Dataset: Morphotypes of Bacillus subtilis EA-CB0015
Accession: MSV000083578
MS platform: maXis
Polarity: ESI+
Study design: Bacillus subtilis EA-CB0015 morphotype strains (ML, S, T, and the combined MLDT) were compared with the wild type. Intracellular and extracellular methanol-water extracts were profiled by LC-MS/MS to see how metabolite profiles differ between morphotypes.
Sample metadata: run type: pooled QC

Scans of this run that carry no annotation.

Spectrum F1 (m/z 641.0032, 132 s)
strong (>30%): 602.026
medium (5-30%): 206.966 373.956 537.997 539.964 581.953 582.014 601.956 603.025 641.006

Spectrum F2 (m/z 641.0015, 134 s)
strong (>30%): 602.022
medium (5-30%): 227.989 336.212 455.983 517.989 562.008 603.013 604.024 637.971 640.994

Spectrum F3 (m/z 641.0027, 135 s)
strong (>30%): 602.026 603.031
medium (5-30%): 123.998 148.019 216.108 517.994 540.005 582.006 619.957 640.997

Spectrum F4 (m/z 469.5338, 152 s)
strong (>30%): 371.067
medium (5-30%): 279.086 280.091 301.073 317.039 335.045 353.056 355.053 356.054 373.068

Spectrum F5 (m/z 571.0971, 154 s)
strong (>30%): 301.072
medium (5-30%): 226.027 293.014 302.075
weak (<5%): 303.068

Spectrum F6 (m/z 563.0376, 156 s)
strong (>30%): 293.014
medium (5-30%): 156.014 271.031 294.016 295.010 344.999 363.012
weak (<5%): 308.983 311.025 364.009

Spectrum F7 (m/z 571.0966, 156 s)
strong (>30%): 301.073
medium (5-30%): 226.023 293.015 302.075

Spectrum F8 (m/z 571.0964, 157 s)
strong (>30%): 301.073
medium (5-30%): 226.030 293.011 302.075 303.078
weak (<5%): 301.009 363.014

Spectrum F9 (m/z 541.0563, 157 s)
strong (>30%): 156.013 271.032
medium (5-30%): 108.049 157.014 271.004 272.035
weak (<5%): 155.968 363.015 424.999 474.182

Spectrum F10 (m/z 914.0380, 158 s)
strong (>30%): 293.014
medium (5-30%): 283.712 294.016 295.011 622.037 638.956 644.016 721.686 749.927 786.971

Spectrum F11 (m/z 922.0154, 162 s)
strong (>30%): 922.012
medium (5-30%): 301.072
weak (<5%): 209.133 224.910 301.176 302.077 410.804 643.996 789.985 790.035

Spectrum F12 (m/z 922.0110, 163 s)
strong (>30%): 922.009
medium (5-30%): 301.072
weak (<5%): 106.034 279.099 302.060 347.170 565.959 677.963 783.463 789.974

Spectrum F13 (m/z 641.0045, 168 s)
strong (>30%): 602.027
medium (5-30%): 540.001 541.989 582.009 603.014 604.031 621.094 640.998

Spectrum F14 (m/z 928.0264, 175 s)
strong (>30%): 307.004 309.000 376.995 606.984 624.994 626.988
medium (5-30%): 358.985 608.982 626.000 627.993

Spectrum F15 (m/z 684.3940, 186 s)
strong (>30%): 622.029
medium (5-30%): 102.062 201.116 230.109 243.134 356.220 541.591 621.951 623.030 679.973

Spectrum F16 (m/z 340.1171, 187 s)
strong (>30%): 282.076
medium (5-30%): 182.062 210.056 235.069 254.043 272.058 283.080 284.083 312.083
weak (<5%): 211.065

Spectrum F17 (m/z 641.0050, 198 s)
strong (>30%): 602.023
medium (5-30%): 208.970 355.175 393.970 455.997 477.978 540.007 601.971 617.962 622.027

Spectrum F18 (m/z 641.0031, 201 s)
strong (>30%): 602.022
medium (5-30%): 240.100 310.930 489.047 538.017 562.010 603.011 622.030 637.970 638.982

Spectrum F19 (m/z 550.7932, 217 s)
strong (>30%): 230.115 337.225
medium (5-30%): 183.146 217.137 218.141 231.120 235.145 252.142 263.137 365.222

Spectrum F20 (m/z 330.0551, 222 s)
strong (>30%): 108.048 127.053 156.016 156.079 170.063 230.042 245.107 311.082
medium (5-30%): 246.110 302.072

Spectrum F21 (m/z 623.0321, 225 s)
strong (>30%): 477.988 540.006 558.017 623.031
medium (5-30%): 393.969 413.977 415.972 455.987 475.992 541.009

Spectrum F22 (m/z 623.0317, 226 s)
strong (>30%): 477.989 540.005 558.016 623.032
medium (5-30%): 331.954 393.970 413.975 415.972 455.986 475.993

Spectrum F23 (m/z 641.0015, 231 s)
strong (>30%): 602.027
medium (5-30%): 210.933 280.982 393.970 416.934 425.897 455.985 517.985 582.017 603.023

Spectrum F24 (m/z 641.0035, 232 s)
strong (>30%): 602.021
medium (5-30%): 215.146 240.047 244.129 281.080 517.996 538.907 540.005 603.020
weak (<5%): 523.304

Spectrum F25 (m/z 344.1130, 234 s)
strong (>30%): 270.076 288.085 298.072 316.078
medium (5-30%): 173.092 256.054 271.078 299.070 317.082 318.087

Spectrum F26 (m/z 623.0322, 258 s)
strong (>30%): 477.988 540.005 558.016 623.032
medium (5-30%): 393.969 413.976 415.971 455.987 475.992 541.011

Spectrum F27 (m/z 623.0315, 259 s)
strong (>30%): 477.989 540.005 558.016 623.032
medium (5-30%): 393.970 413.976 415.972 455.986 475.992 541.007

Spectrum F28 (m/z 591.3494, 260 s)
strong (>30%): 278.190
medium (5-30%): 233.133 279.193
weak (<5%): 105.073 117.074

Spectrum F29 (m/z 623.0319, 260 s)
strong (>30%): 477.988 540.005 558.016 623.032
medium (5-30%): 331.953 393.970 413.975 415.972 455.986 475.993

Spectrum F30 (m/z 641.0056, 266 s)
strong (>30%): 602.020
medium (5-30%): 132.983 219.917 361.027 433.965 537.986 582.016 583.032 601.972 603.019

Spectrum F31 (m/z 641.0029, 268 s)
strong (>30%): 602.026
medium (5-30%): 145.019 411.936 437.052 485.055 547.956 601.972 603.027 617.951 622.043

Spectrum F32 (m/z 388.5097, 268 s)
strong (>30%): 229.109 230.119 231.122
medium (5-30%): 197.068 215.061 224.005 231.087 248.899 270.979 386.122

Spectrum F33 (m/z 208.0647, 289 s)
strong (>30%): 184.116
medium (5-30%): 108.037 113.968 116.995 149.017 161.049 185.119 185.894 191.152 202.051

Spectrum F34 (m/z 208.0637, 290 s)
strong (>30%): 103.059 157.086 179.144 184.116
medium (5-30%): 136.086 140.045 153.088 196.114

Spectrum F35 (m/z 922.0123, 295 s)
strong (>30%): 922.009
weak (<5%): 211.121 239.995 242.781 442.783 463.975 644.001 779.001 790.006 790.257

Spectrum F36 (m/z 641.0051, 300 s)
strong (>30%): 602.023
medium (5-30%): 129.070 170.154 272.879 283.280 299.164 561.767 637.975 641.003

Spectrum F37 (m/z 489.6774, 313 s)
strong (>30%): 328.101 333.111 342.116
medium (5-30%): 268.097 314.086 319.095 334.108 343.120 388.105 489.678

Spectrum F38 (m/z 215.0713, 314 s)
strong (>30%): 162.094 184.115 212.104
medium (5-30%): 103.013 128.060 138.907 139.030 188.115 189.115 190.091

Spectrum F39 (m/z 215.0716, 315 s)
strong (>30%): 184.116 212.111
medium (5-30%): 97.998 123.080 133.049 139.031 147.070 153.055 153.092 213.113

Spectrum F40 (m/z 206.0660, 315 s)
strong (>30%): 105.072 124.082 134.998 153.979 158.979 184.114 185.116 187.034 188.920

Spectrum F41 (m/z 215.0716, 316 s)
strong (>30%): 103.013 134.013 137.068 139.029 149.016 149.939 162.093 164.100 184.114 212.108

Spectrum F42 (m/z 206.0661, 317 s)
strong (>30%): 107.049 122.060 148.087 149.062 156.084 165.114 166.104 179.155 184.112 185.120

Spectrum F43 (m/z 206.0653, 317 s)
strong (>30%): 133.077 135.108 147.082 148.078 149.085 164.994 184.113

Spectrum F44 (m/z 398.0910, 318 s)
strong (>30%): 334.093 336.118
medium (5-30%): 151.983 268.098 276.086 294.102 316.084 335.101 337.122 398.089

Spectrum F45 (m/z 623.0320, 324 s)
strong (>30%): 477.989 540.006 558.016 623.033
medium (5-30%): 331.952 393.970 413.977 415.972 455.988 475.992

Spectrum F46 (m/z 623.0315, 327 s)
strong (>30%): 477.989 540.005 558.014 623.031
medium (5-30%): 331.952 393.970 413.975 415.971 455.985 475.992

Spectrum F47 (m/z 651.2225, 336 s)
strong (>30%): 336.119 337.105
medium (5-30%): 338.106
weak (<5%): 339.110

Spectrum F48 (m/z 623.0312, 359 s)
strong (>30%): 477.989 540.005 558.015 623.032
medium (5-30%): 331.954 393.969 413.975 415.973 455.987 475.994

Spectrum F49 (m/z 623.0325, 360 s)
strong (>30%): 477.990 540.006 558.017 623.033
medium (5-30%): 331.953 393.969 413.976 415.972 455.987 475.993

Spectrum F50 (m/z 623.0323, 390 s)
strong (>30%): 477.988 540.005 558.016 623.031
medium (5-30%): 331.952 393.969 413.974 415.972 455.984 475.993

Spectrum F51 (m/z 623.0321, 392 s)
strong (>30%): 477.989 540.005 558.016 623.032
medium (5-30%): 331.954 393.970 413.974 415.971 455.986 475.993

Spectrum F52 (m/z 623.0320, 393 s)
strong (>30%): 477.989 540.006 558.018 623.033
medium (5-30%): 331.955 393.970 413.975 415.972 455.987 475.993

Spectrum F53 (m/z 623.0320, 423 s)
strong (>30%): 477.989 540.006 558.017 623.031
medium (5-30%): 393.968 413.975 415.972 455.987 475.993 541.010

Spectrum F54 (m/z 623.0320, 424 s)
strong (>30%): 477.989 540.007 623.033
medium (5-30%): 331.955 393.971 413.976 415.973 455.986 475.993 558.017

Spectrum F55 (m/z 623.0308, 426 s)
strong (>30%): 477.988 540.006 558.016 623.032
medium (5-30%): 393.969 413.973 415.972 455.987 475.992 541.008

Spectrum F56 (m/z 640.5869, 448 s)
strong (>30%): 255.229 283.263 311.299
medium (5-30%): 184.888 256.197 256.233 284.263 313.297 640.586
weak (<5%): 187.018

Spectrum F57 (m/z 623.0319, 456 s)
strong (>30%): 477.988 540.006 558.017 623.032
medium (5-30%): 393.970 413.975 415.970 455.988 475.993 541.008

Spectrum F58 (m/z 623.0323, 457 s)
strong (>30%): 477.989 540.006 558.016 623.033
medium (5-30%): 331.952 393.969 413.977 415.971 455.984 475.993

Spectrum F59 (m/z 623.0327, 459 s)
strong (>30%): 477.988 540.005 558.016 623.032
medium (5-30%): 331.954 393.970 413.976 415.971 455.986 475.992

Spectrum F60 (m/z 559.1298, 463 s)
strong (>30%): 559.131
medium (5-30%): 224.060 225.044 227.038 267.008 300.059 301.060 305.016 357.063 358.059
